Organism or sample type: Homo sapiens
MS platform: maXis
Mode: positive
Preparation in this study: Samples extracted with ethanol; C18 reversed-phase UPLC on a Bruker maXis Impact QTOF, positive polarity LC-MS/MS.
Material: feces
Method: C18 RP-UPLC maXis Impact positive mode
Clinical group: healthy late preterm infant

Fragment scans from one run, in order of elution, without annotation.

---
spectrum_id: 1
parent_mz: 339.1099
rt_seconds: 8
data:
- {mz: 337.104, height: 100}
- {mz: 163.076, height: 30}
- {mz: 105.034, height: 30}
- {mz: 149.012, height: 25}
- {mz: 169.019, height: 20}
- {mz: 151.007, height: 19}
- {mz: 131.000, height: 17}
- {mz: 167.021, height: 8}
- {mz: 191.020, height: 5}
- {mz: 263.007, height: 5}

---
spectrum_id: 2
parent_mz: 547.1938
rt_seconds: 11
data:
- {mz: 337.104, height: 100}
- {mz: 338.108, height: 23}
- {mz: 233.078, height: 15}
- {mz: 339.111, height: 3}

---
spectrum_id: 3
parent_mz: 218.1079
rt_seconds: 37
data:
- {mz: 215.023, height: 100}
- {mz: 105.036, height: 82}
- {mz: 197.012, height: 75}
- {mz: 218.108, height: 75}
- {mz: 160.994, height: 22}
- {mz: 95.052, height: 21}
- {mz: 179.000, height: 21}
- {mz: 167.020, height: 19}

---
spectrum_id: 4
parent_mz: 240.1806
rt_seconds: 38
data:
- {mz: 105.033, height: 100}
- {mz: 163.075, height: 26}
- {mz: 95.050, height: 13}
- {mz: 106.040, height: 8}
- {mz: 149.012, height: 7}
- {mz: 215.026, height: 6}
- {mz: 150.984, height: 6}
- {mz: 77.039, height: 5}
- {mz: 164.081, height: 5}
- {mz: 197.014, height: 5}

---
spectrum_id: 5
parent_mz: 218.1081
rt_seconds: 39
data:
- {mz: 105.034, height: 100}
- {mz: 218.108, height: 82}
- {mz: 215.022, height: 65}
- {mz: 197.010, height: 39}
- {mz: 167.023, height: 34}
- {mz: 179.002, height: 23}
- {mz: 131.003, height: 21}
- {mz: 95.049, height: 12}
- {mz: 149.012, height: 11}

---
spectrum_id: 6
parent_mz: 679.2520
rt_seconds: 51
data:
- {mz: 365.136, height: 100}
- {mz: 337.105, height: 50}
- {mz: 366.140, height: 20}
- {mz: 338.109, height: 12}
- {mz: 367.143, height: 4}

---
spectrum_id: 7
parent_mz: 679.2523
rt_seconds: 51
data:
- {mz: 365.136, height: 100}
- {mz: 337.105, height: 48}
- {mz: 366.140, height: 22}
- {mz: 338.110, height: 9}

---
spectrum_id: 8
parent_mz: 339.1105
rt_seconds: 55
data:
- {mz: 337.105, height: 100}
- {mz: 163.076, height: 23}
- {mz: 105.033, height: 22}
- {mz: 157.085, height: 9}
- {mz: 149.014, height: 7}
- {mz: 191.021, height: 7}
- {mz: 131.000, height: 7}
- {mz: 215.021, height: 5}
- {mz: 247.048, height: 5}
- {mz: 169.020, height: 4}

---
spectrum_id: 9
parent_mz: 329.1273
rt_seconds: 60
data:
- {mz: 149.060, height: 100}
- {mz: 105.034, height: 29}
- {mz: 205.039, height: 14}
- {mz: 217.076, height: 10}
- {mz: 187.027, height: 10}
- {mz: 161.050, height: 4}
- {mz: 199.065, height: 4}
- {mz: 223.049, height: 4}
- {mz: 235.086, height: 4}
- {mz: 179.056, height: 3}

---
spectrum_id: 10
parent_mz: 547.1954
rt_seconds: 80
data:
- {mz: 337.105, height: 100}
- {mz: 338.109, height: 22}
- {mz: 233.078, height: 12}

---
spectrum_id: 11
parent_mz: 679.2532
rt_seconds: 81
data:
- {mz: 365.137, height: 100}
- {mz: 337.105, height: 58}
- {mz: 366.139, height: 25}
- {mz: 338.109, height: 9}
- {mz: 367.142, height: 3}

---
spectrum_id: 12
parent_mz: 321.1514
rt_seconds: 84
data:
- {mz: 303.142, height: 100}
- {mz: 321.152, height: 34}
- {mz: 215.022, height: 14}
- {mz: 304.148, height: 10}
- {mz: 246.984, height: 6}
- {mz: 149.010, height: 6}
- {mz: 164.982, height: 5}
- {mz: 179.003, height: 5}
- {mz: 100.992, height: 4}
- {mz: 228.980, height: 4}
